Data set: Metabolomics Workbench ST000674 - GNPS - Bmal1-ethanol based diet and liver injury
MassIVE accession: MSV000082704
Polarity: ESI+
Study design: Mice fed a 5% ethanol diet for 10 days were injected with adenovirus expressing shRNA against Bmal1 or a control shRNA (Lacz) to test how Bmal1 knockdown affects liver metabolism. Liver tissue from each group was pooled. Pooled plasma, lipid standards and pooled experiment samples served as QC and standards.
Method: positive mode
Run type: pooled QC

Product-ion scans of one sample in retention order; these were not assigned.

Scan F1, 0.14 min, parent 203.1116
82.9991 | 81
84.9615 | 6
101.0093 | 60
101.9498 | 16
128.9524 | 27
143.0158 | 25
143.0546 | 100
186.1137 | 5
203.1094 | 63

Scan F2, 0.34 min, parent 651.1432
89.0569 | 6
133.0806 | 14
177.1055 | 6
195.1155 | 4
243.1180 | 2
283.1644 | 2
375.1830 | 7
415.2328 | 4
542.1146 | 5
600.1266 | 2
615.1466 | 24
633.8439 | 46
642.3597 | 100
642.8596 | 5

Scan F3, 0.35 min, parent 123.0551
51.0237 | 2
52.0205 | 2
53.0405 | 8
78.0325 | 21
79.0405 | 1
80.0481 | 50
96.0420 | 3
106.0263 | 3
123.0512 | 100

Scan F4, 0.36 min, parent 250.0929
80.9491 | 4
119.0354 | 9
119.0423 | 3
134.0211 | 11
136.0630 | 100
176.0676 | 8
192.0458 | 20
214.0047 | 41
215.1292 | 4
250.0944 | 60

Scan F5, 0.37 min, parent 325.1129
96.9214 | 7
112.8942 | 7
150.9765 | 8
160.9014 | 34
161.0157 | 77
166.9436 | 70
202.9647 | 53
207.0161 | 29
242.0363 | 42
243.0206 | 100
243.0579 | 11
243.0997 | 11
264.9156 | 44
265.1155 | 22

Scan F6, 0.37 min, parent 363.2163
116.8918 | 26
121.0642 | 9
138.9362 | 9
166.9520 | 15
198.9477 | 12
207.0150 | 12
222.9854 | 16
264.9241 | 8
265.0776 | 10
265.0964 | 13
280.8985 | 36
280.9556 | 29
281.0860 | 15
281.1092 | 12
303.0006 | 10
309.1883 | 24
345.2029 | 19
363.2137 | 100

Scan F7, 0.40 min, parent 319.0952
94.9308 | 3
136.9397 | 59
138.9380 | 100
218.9427 | 26
220.9015 | 3
220.9413 | 53
234.9181 | 4
236.9156 | 30
258.9820 | 4
274.9099 | 5
319.0941 | 62

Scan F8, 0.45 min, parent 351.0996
94.9303 | 1
104.9938 | 2
136.9400 | 4
138.9354 | 3
186.9931 | 4
252.9177 | 10
253.0688 | 1
253.0830 | 4
253.1305 | 1
268.9419 | 2
268.9981 | 9
269.0912 | 5
269.1168 | 12
291.0601 | 2
291.0721 | 11
351.0984 | 100

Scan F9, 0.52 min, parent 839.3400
425.1358 | 36
453.1664 | 100
839.3386 | 11

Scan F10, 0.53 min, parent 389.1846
77.0422 | 2
89.1128 | 1
93.0649 | 2
93.0778 | 1
105.0704 | 25
106.0736 | 17
107.0779 | 3
119.0463 | 4
120.0602 | 1
121.0662 | 3
122.0716 | 2
129.0524 | 1
147.0653 | 1
268.1206 | 3
268.1414 | 1
269.1206 | 3
328.9993 | 4
389.1875 | 100

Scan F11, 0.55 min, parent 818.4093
119.0858 | 11
135.0802 | 3
267.1230 | 2
281.1384 | 6
387.1803 | 28
404.2069 | 15
415.2118 | 100
432.2387 | 44
818.4111 | 20

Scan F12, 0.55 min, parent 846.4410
119.0859 | 14
135.0808 | 6
281.1387 | 12
295.1178 | 4
397.2021 | 4
415.2105 | 100
432.2373 | 50
846.4404 | 19

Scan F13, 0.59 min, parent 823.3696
409.1615 | 25
437.1931 | 100
823.3653 | 25

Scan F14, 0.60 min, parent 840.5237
425.1354 | 27
426.1386 | 25
453.1668 | 91
454.1713 | 100

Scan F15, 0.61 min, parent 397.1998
76.0227 | 1
91.0574 | 2
119.0852 | 68
133.0641 | 6
151.0767 | 2
155.0817 | 3
157.0981 | 2
181.1026 | 2
199.1102 | 2
263.1209 | 12
397.1986 | 100

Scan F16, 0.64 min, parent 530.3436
88.1115 | 4
115.0836 | 5
116.0726 | 4
116.0863 | 2
116.1056 | 3
116.1438 | 100
120.0873 | 2
135.0806 | 6
187.1723 | 4
379.1622 | 3
412.0881 | 3
470.1954 | 3
471.1018 | 3
471.1330 | 9
513.3584 | 17
530.3457 | 46

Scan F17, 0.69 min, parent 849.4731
119.0855 | 19
120.0884 | 10
135.0803 | 5
136.0837 | 2
281.1371 | 5
282.1408 | 6
283.1430 | 4
415.2110 | 50
416.2145 | 100
417.2174 | 98
418.2198 | 50
432.2375 | 24
433.2405 | 48
434.2435 | 46
435.1772 | 3
435.2462 | 25
437.1918 | 8

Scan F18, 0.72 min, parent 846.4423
119.0860 | 12
135.0810 | 5
281.1389 | 11
295.1181 | 3
397.2017 | 3
415.2109 | 100
432.2374 | 42
846.4401 | 14

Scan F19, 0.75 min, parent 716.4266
119.0850 | 5
165.1640 | 9
189.1628 | 12
207.1770 | 6
225.1896 | 6
285.1894 | 41
302.2153 | 100
415.2122 | 36
432.2348 | 14
437.1967 | 12
438.2019 | 10
601.1609 | 10
616.1687 | 10
617.1845 | 6
656.1197 | 14
656.1425 | 9
656.1681 | 6
698.1983 | 4

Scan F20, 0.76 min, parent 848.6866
119.0855 | 16
120.0885 | 6
135.0801 | 4
281.1381 | 7
282.1413 | 5
283.1434 | 2
415.2106 | 66
416.2146 | 100
417.2173 | 67
432.2375 | 21
433.2408 | 32
434.2433 | 23

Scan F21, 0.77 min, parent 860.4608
119.0854 | 7
133.1003 | 6
281.1362 | 3
295.1514 | 4
411.1771 | 2
415.2095 | 24
429.2253 | 100
432.2369 | 9
437.1938 | 5
438.1986 | 3
446.2539 | 51
474.2808 | 3
616.1782 | 2
860.4561 | 24

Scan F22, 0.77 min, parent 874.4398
119.0856 | 7
281.1389 | 3
415.2109 | 51
443.2055 | 16
460.2678 | 100

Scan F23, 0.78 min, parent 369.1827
55.0618 | 2
57.0746 | 3
83.0510 | 18
129.0699 | 3
156.0980 | 2
175.0127 | 7
219.1030 | 5
227.0396 | 4
257.0488 | 4
257.0630 | 3
313.1207 | 100
369.1842 | 57

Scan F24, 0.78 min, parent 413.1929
81.0333 | 3
83.0496 | 4
105.0718 | 4
119.0843 | 10
129.0525 | 2
133.0651 | 99
135.0803 | 4
181.0965 | 3
227.1016 | 8
245.1159 | 5
263.1250 | 33
279.1236 | 61
395.1749 | 13
413.1966 | 100

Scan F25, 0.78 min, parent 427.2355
59.0621 | 21
59.0735 | 5
101.1100 | 3
427.2379 | 100

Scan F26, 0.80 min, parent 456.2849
59.0639 | 26
60.0662 | 4
88.1133 | 100
119.0838 | 5
133.0910 | 4
156.1398 | 13
327.2035 | 5
344.9366 | 7
367.2692 | 6
385.2849 | 7
396.2123 | 3
403.2855 | 5
403.3067 | 3
421.2969 | 15
421.3277 | 7
439.1786 | 4
439.3043 | 6
439.3306 | 25

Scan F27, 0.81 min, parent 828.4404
119.0854 | 16
247.1356 | 3
263.1273 | 14
281.1422 | 2
397.2008 | 100
414.2279 | 100
415.2117 | 26
432.2385 | 8
460.2687 | 14
616.1765 | 6
828.4317 | 23

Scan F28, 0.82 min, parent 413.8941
107.0857 | 4
119.0871 | 30
133.0654 | 5
133.0931 | 3
135.0786 | 17
159.1214 | 3
207.1035 | 6
247.1416 | 9
263.1267 | 27
313.1182 | 5
397.2011 | 100

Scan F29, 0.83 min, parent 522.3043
105.0701 | 4
119.0490 | 5
194.0620 | 3
209.1378 | 2
223.1470 | 2
260.9937 | 3
265.1075 | 5
337.0237 | 8
346.2708 | 28
385.1624 | 9
393.0888 | 36
437.1816 | 2
437.1894 | 2
449.1499 | 81
460.1821 | 4
484.1171 | 3
505.2144 | 17
522.3066 | 100

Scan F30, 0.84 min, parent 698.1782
498.1493 | 2
521.1396 | 14
594.1696 | 20
638.1582 | 100
656.1682 | 6
698.1804 | 41

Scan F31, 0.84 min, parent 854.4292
437.1939 | 51
438.1974 | 99
439.2005 | 100
440.2026 | 52
616.1745 | 5

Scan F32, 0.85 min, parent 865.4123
416.2169 | 2
433.1761 | 2
434.1811 | 3
437.1915 | 33
451.1581 | 8
451.2095 | 100
453.1683 | 17
616.1770 | 5
617.1771 | 6
865.4133 | 34

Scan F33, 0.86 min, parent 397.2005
91.0531 | 5
107.0860 | 3
113.0602 | 5
115.0393 | 3
117.0707 | 3
119.0864 | 100
133.0650 | 18
135.0829 | 16
149.0974 | 5
157.1025 | 5
161.0991 | 2
171.1164 | 4
207.1079 | 8
263.1306 | 19
337.2053 | 2
338.9700 | 2
397.1961 | 68

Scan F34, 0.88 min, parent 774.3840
119.0854 | 9
135.0827 | 4
163.0759 | 17
281.1392 | 10
343.1581 | 17
360.1826 | 14
397.2057 | 4
415.2090 | 100
432.2387 | 35
615.1820 | 9
616.1683 | 12
617.1667 | 6
617.1914 | 3
654.1227 | 28
672.1299 | 6
714.1433 | 32
714.1802 | 3
774.3943 | 7

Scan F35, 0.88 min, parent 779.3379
365.1360 | 74
437.1932 | 100
616.1739 | 8
617.1782 | 14
618.1832 | 3
719.2567 | 3
779.3372 | 24

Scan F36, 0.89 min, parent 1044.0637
614.1799 | 12
616.1744 | 100
1044.0616 | 22

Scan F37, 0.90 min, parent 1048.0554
557.1594 | 2
614.1765 | 3
616.1766 | 100
617.1769 | 6
618.1815 | 12
1048.0588 | 30

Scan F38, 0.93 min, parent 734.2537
521.1368 | 6
594.1613 | 13
616.1758 | 100
617.1758 | 2
638.1579 | 56
656.1686 | 4
674.2289 | 21
734.2509 | 7

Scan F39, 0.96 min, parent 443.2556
59.0635 | 17
101.1115 | 5
119.0871 | 11
120.0852 | 3
120.0952 | 3
133.0571 | 1
135.0844 | 2
136.0820 | 1
147.1194 | 4
263.1288 | 4
264.1362 | 13
339.0044 | 3
398.2037 | 9
443.2559 | 100

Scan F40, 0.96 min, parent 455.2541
59.0637 | 26
59.0861 | 1
119.0869 | 3
120.0878 | 3
184.0697 | 1
199.0166 | 1
263.1348 | 1
279.2250 | 2
419.1711 | 2
437.3539 | 2
438.2339 | 5
455.2520 | 100

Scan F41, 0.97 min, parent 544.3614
88.1127 | 23
125.0020 | 4
184.0732 | 15
185.0784 | 9
230.2498 | 4
231.2508 | 7
395.1019 | 5
397.1160 | 2
412.1371 | 6
422.1190 | 8
425.0825 | 3
425.1120 | 3
440.1236 | 15
457.2549 | 10
469.0987 | 9
484.1219 | 40
527.1847 | 11
544.3599 | 100

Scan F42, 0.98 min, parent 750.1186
437.1933 | 3
438.1942 | 5
537.1234 | 3
610.1368 | 24
614.1732 | 3
616.1868 | 3
617.1722 | 11
632.1591 | 5
654.1288 | 93
672.1402 | 8
690.0822 | 2
750.1185 | 100

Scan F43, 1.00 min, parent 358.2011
91.0545 | 7
149.0246 | 15
152.0631 | 4
167.0860 | 3
182.0703 | 3
205.0803 | 6
205.0927 | 4
229.0347 | 2
229.0484 | 3
231.1770 | 2
247.0504 | 4
251.0440 | 5
256.9638 | 7
313.1390 | 39
341.0929 | 74
358.1999 | 100

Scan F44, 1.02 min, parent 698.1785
498.1494 | 2
521.1391 | 14
594.1663 | 21
638.1560 | 100
656.1636 | 6
698.1778 | 42

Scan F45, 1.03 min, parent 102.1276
58.0681 | 9
60.0477 | 97
60.0833 | 15
72.0828 | 3
74.1006 | 5
102.1295 | 100

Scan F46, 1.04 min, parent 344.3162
98.9850 | 13
152.0620 | 5
157.0999 | 9
163.0725 | 4
164.0797 | 6
174.9932 | 11
215.0253 | 6
228.0930 | 4
233.0296 | 4
251.0014 | 13
251.0479 | 4
309.2283 | 4
326.2377 | 5
327.0102 | 27
327.0775 | 100
327.1997 | 5
327.2320 | 4
344.3171 | 14

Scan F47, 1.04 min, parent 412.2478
55.0584 | 2
74.0982 | 6
83.0867 | 8
88.1141 | 6
100.1137 | 100
133.0614 | 5
199.1062 | 4
217.1089 | 3
245.1116 | 10
325.2865 | 2
351.9153 | 2
371.1629 | 4
395.0992 | 2
412.2462 | 93

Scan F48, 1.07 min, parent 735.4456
437.1940 | 14
616.1755 | 30
617.1790 | 100
639.1612 | 7
675.2275 | 24
735.4479 | 3

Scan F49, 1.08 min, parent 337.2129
59.0627 | 33
105.0672 | 2
119.0811 | 1
133.0650 | 16
145.1017 | 1
157.1038 | 1
159.1173 | 4
187.1127 | 8
279.0797 | 3
279.0966 | 1
295.1846 | 4
337.2111 | 100

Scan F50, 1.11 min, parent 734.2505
521.1358 | 3
594.1660 | 4
616.1744 | 100
638.1572 | 21
674.2267 | 17
734.2491 | 6

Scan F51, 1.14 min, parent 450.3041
133.0620 | 2
141.0202 | 8
159.0301 | 9
194.0677 | 64
239.2343 | 9
257.2462 | 19
274.2683 | 10
377.0792 | 11
433.1530 | 5
433.1656 | 17
433.1842 | 33
450.3075 | 100

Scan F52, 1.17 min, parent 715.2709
437.1953 | 2
557.1594 | 5
611.1342 | 2
611.1522 | 7
614.1770 | 7
616.1753 | 100
617.1853 | 4
654.1238 | 3
655.1296 | 52
673.1468 | 7
715.2815 | 12

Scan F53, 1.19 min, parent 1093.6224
184.0740 | 8
566.3217 | 3
567.3247 | 3
568.3382 | 100
591.3172 | 2
592.3279 | 3
616.1724 | 9
1093.6196 | 56

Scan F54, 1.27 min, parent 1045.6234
184.0729 | 19
520.3389 | 92
526.3288 | 3
542.3194 | 2
543.3267 | 3
544.3395 | 100
568.3404 | 5
1045.6232 | 84

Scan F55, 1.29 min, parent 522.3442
86.0969 | 1
124.9994 | 3
184.0730 | 45
185.0755 | 22
186.0771 | 14
504.3327 | 6
522.3439 | 100

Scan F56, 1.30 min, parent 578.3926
184.0724 | 39
451.1639 | 3
502.3287 | 4
520.3381 | 100
561.2681 | 3
578.3904 | 15

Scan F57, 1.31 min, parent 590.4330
104.1078 | 3
146.9810 | 10
291.2321 | 3
385.2740 | 8
407.2545 | 17
530.1245 | 6
531.2464 | 100
573.3975 | 17
590.4242 | 44

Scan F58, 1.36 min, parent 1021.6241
184.0726 | 7
502.3272 | 2
520.3398 | 100
544.3394 | 11
1021.6230 | 48

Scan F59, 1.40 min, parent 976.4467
616.1745 | 100
674.2266 | 28
976.4515 | 14

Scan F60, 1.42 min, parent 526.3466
337.2722 | 3
354.2772 | 3
385.2736 | 100
467.2741 | 14
483.2462 | 6
508.2823 | 15
526.3439 | 33
